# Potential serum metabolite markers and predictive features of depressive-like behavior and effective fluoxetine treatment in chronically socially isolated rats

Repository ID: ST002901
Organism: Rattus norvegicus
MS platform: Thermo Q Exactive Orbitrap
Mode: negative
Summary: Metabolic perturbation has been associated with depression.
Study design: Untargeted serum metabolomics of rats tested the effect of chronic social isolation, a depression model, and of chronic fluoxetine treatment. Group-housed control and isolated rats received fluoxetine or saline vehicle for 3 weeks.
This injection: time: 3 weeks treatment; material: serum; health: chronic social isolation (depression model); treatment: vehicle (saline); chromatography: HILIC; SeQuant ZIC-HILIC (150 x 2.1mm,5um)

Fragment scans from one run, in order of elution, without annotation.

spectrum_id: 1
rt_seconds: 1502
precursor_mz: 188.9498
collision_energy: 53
mass_to_charge: [153.9072, 78.1134, 116.5169, 125.1306, 131.3159, 168.3578, 132.5575, 66.6196, 57.3514, 57.7351, 54.4272]
RelativeIntensity: [100, 94, 93, 89, 88, 86, 84, 83, 80, 78, 73]

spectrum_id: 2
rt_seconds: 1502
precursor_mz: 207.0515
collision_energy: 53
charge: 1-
mass_to_charge: [92.9307, 182.1770, 96.9270, 130.8757, 129.8257]
RelativeIntensity: [100, 96, 88, 83, 83]

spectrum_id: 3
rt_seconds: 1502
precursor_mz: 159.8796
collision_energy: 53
mass_to_charge: [109.1111, 117.0233, 101.0527, 91.8773, 65.0695]
RelativeIntensity: [100, 94, 88, 86, 83]

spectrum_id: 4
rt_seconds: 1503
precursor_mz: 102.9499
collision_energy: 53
mass_to_charge: [59.0136, 57.0344, 97.6629, 69.1826]
RelativeIntensity: [100, 67, 59, 42]

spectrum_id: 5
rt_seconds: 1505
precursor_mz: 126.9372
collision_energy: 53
mass_to_charge: [82.9466, 78.2868, 50.9465, 63.9018, 53.6156]
RelativeIntensity: [100, 41, 38, 38, 36]

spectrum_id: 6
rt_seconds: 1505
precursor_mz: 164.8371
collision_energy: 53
mass_to_charge: [164.8371, 79.3859, 136.8089, 60.5913, 145.9457, 81.6901, 105.4907, 58.0065]
RelativeIntensity: [100, 41, 39, 37, 35, 34, 33, 30]

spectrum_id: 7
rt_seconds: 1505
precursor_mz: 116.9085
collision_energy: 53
mass_to_charge: [99.9270, 85.5641, 75.4531, 95.6002, 63.7416, 51.0782, 68.3412, 66.4070, 58.6308]
RelativeIntensity: [100, 38, 36, 31, 30, 30, 29, 28, 27]

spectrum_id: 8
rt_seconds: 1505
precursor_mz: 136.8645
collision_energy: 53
mass_to_charge: [93.0353, 136.8641, 91.9745, 83.9724]
RelativeIntensity: [100, 54, 24, 16]

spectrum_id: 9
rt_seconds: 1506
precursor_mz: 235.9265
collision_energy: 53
mass_to_charge: [66.3126, 76.2488, 146.2024, 124.1407, 97.6578, 85.3523, 89.9971, 56.7955, 57.9800, 53.4356, 51.6747]
RelativeIntensity: [100, 99, 96, 93, 89, 81, 78, 74, 74, 69, 66]

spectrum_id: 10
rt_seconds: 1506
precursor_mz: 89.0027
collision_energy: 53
mass_to_charge: [71.0140, 87.0095, 72.9932]
RelativeIntensity: [100, 62, 20]

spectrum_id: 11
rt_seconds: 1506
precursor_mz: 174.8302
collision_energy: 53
mass_to_charge: [146.9626, 118.9677, 90.9726, 99.3563, 132.7719, 92.7336]
RelativeIntensity: [100, 98, 44, 42, 40, 40]

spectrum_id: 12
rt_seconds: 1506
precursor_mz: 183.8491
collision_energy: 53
mass_to_charge: [57.9756, 102.4302, 96.5862, 81.6327, 94.3347, 130.6472, 69.7749, 85.5882, 52.2323, 57.3298, 61.7221]
RelativeIntensity: [100, 47, 46, 45, 45, 45, 42, 42, 37, 34, 33]

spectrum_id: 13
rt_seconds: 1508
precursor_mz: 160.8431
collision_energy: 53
mass_to_charge: [160.8433, 112.4327, 67.8491, 66.7389, 86.3208, 62.5304, 59.4640, 57.1652]
RelativeIntensity: [100, 7, 7, 6, 6, 6, 6, 5]

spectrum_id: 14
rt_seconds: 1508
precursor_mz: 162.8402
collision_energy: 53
mass_to_charge: [162.8403, 91.9765, 83.0714, 118.8512, 70.0854]
RelativeIntensity: [100, 7, 6, 6, 6]

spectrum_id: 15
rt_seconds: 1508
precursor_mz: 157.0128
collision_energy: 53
mass_to_charge: [89.0252, 102.6603, 140.1779, 66.7677]
RelativeIntensity: [100, 17, 15, 13]

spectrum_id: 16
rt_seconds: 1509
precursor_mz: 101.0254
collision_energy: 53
mass_to_charge: [81.7176, 56.5729, 50.5804]
RelativeIntensity: [100, 89, 86]

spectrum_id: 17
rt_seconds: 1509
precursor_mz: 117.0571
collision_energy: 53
mass_to_charge: [99.9267, 117.0575, 73.0298, 61.0574, 71.0503]
RelativeIntensity: [100, 70, 44, 38, 36]

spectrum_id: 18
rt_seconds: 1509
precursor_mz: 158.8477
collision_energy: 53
mass_to_charge: [107.8037, 53.8543, 55.8413]
RelativeIntensity: [100, 95, 80]

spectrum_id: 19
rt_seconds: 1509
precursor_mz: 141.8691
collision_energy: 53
mass_to_charge: [78.5025, 63.4809, 70.2548, 71.8416, 54.4668]
RelativeIntensity: [100, 98, 96, 96, 86]

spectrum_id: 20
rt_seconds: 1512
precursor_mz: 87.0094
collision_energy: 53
mass_to_charge: [87.0096, 55.3052]
RelativeIntensity: [100, 28]

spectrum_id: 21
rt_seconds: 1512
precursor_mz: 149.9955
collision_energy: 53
mass_to_charge: [95.7623, 54.7098, 149.9963, 80.1977, 77.4263, 62.9596]
RelativeIntensity: [100, 89, 87, 83, 79, 78]

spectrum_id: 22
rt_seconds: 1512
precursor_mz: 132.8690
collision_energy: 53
mass_to_charge: [132.8693, 83.4623, 120.7145, 123.0501, 54.2463, 71.3979, 91.4512, 57.5479, 61.3034]
RelativeIntensity: [100, 11, 11, 10, 10, 8, 8, 7, 7]

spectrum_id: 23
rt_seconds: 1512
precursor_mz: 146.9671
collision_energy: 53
mass_to_charge: [61.9883, 89.0252, 105.8453, 57.2624, 77.7831, 65.2395, 134.4166]
RelativeIntensity: [100, 7, 4, 4, 3, 3, 3]

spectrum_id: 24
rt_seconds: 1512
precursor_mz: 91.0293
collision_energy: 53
mass_to_charge: [91.0296, 63.4858, 60.7429, 60.0930]
RelativeIntensity: [100, 30, 25, 24]

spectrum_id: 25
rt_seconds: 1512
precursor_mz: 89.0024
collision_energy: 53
mass_to_charge: [71.0139, 87.0093]
RelativeIntensity: [100, 81]

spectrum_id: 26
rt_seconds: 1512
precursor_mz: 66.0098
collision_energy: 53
mass_to_charge: [66.0098, 50.6262]
RelativeIntensity: [100, 8]

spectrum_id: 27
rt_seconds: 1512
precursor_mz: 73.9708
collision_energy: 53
mass_to_charge: [55.6169, 57.9175, 65.0863, 62.1341, 54.5974]
RelativeIntensity: [100, 90, 87, 83, 72]

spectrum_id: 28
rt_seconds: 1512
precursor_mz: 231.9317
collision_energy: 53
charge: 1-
mass_to_charge: [188.9854, 98.6341, 79.8155, 71.6494, 129.4478, 82.0006, 58.6901, 57.5621]
RelativeIntensity: [100, 96, 94, 86, 84, 80, 80, 80]

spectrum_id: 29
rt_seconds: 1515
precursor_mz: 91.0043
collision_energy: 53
mass_to_charge: [76.5005, 54.1584, 74.0014, 54.0137]
RelativeIntensity: [100, 82, 77, 66]

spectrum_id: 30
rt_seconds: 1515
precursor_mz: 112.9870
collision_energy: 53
mass_to_charge: [68.9958, 86.4535, 73.0863, 71.0468, 67.8192, 53.5624, 50.3119, 63.7398, 60.1005]
RelativeIntensity: [100, 11, 11, 11, 10, 10, 10, 9, 9]

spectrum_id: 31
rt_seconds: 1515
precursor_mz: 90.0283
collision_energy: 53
mass_to_charge: [90.0283, 54.2109, 51.1575, 57.8614, 61.7148]
RelativeIntensity: [100, 5, 4, 4, 4]

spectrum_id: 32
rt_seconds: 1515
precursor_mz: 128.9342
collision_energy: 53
mass_to_charge: [84.9438, 75.2266, 88.8002, 82.1401, 81.8057, 60.1967, 62.6721, 96.4667, 87.8414, 52.5324, 81.7848, 51.0579, 52.3739]
RelativeIntensity: [100, 52, 52, 49, 47, 44, 44, 44, 43, 43, 42, 41, 40]

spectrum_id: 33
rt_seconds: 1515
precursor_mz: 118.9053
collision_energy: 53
mass_to_charge: [96.9683, 114.9444, 90.8691, 108.9953, 108.8930, 81.0248, 84.8644, 70.0722, 71.9551, 77.9911, 79.9997, 69.9616, 55.0266, 54.9887, 51.0642]
RelativeIntensity: [100, 98, 95, 88, 87, 85, 83, 81, 81, 80, 76, 74, 70, 69, 67]

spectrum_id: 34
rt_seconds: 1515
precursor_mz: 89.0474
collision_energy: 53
mass_to_charge: [71.0140, 87.0094, 72.9932]
RelativeIntensity: [100, 52, 20]

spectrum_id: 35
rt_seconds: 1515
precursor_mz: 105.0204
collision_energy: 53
mass_to_charge: [103.2803, 96.1799, 88.2874, 67.1925, 81.0574, 60.2724]
RelativeIntensity: [100, 92, 86, 78, 77, 71]

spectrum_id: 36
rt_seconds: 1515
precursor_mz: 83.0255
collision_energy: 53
mass_to_charge: [83.0255, 58.8209, 80.9566, 67.7245, 51.9591]
RelativeIntensity: [100, 77, 71, 66, 56]

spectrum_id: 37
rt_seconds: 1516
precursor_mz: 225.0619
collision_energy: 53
mass_to_charge: [121.6578, 107.1445, 199.0259, 95.6230, 89.6187, 53.7858]
RelativeIntensity: [100, 91, 89, 87, 81, 80]

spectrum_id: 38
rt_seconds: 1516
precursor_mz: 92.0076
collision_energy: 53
mass_to_charge: [51.9174, 71.4227, 69.2432]
RelativeIntensity: [100, 92, 79]

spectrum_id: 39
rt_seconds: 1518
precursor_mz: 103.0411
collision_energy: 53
mass_to_charge: [59.0137, 103.0412, 57.0344, 73.0295]
RelativeIntensity: [100, 77, 48, 30]

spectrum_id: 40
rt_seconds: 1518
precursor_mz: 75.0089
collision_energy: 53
mass_to_charge: [75.0089]
RelativeIntensity: [100]

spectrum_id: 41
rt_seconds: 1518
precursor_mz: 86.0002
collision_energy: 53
mass_to_charge: [86.0001, 76.7052, 51.3594, 63.0089, 58.5416]
RelativeIntensity: [100, 37, 34, 33, 33]

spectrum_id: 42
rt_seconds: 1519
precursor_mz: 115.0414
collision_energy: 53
mass_to_charge: [99.7124, 85.7480, 78.4490, 51.2123, 55.7309]
RelativeIntensity: [100, 99, 83, 77, 70]

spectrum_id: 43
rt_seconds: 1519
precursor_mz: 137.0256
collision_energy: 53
mass_to_charge: [93.0356, 137.0251, 109.1135, 82.0543]
RelativeIntensity: [100, 24, 21, 20]

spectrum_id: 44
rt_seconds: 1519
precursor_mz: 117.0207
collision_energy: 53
mass_to_charge: [99.9267, 73.0296]
RelativeIntensity: [100, 38]

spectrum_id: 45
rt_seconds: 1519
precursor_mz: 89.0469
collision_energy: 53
mass_to_charge: [71.0140, 87.0094]
RelativeIntensity: [100, 65]

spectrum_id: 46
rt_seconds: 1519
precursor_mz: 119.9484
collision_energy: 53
mass_to_charge: [61.9882, 94.3310, 53.7867, 90.1496]
RelativeIntensity: [100, 17, 17, 16]

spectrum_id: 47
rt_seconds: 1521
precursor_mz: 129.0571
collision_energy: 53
mass_to_charge: [84.9437, 129.0571, 84.3482, 68.4743]
RelativeIntensity: [100, 72, 62, 54]

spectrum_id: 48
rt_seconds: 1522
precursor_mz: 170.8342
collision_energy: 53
mass_to_charge: [170.8343, 126.8829, 99.0918, 128.0623]
RelativeIntensity: [100, 67, 42, 39]

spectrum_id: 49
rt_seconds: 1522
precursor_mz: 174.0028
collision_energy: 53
mass_to_charge: [61.9883, 55.8113, 89.0649, 107.1786, 73.3445, 54.2482, 60.1872]
RelativeIntensity: [100, 12, 12, 10, 9, 8, 8]

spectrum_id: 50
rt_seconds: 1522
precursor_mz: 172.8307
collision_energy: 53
mass_to_charge: [172.8315, 105.8542, 68.5038, 64.2304, 68.1722, 62.9519, 79.3328]
RelativeIntensity: [100, 43, 42, 41, 40, 37, 37]

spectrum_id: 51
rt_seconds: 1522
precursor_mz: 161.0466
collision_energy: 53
mass_to_charge: [91.9751, 50.0324, 51.9469]
RelativeIntensity: [100, 80, 73]
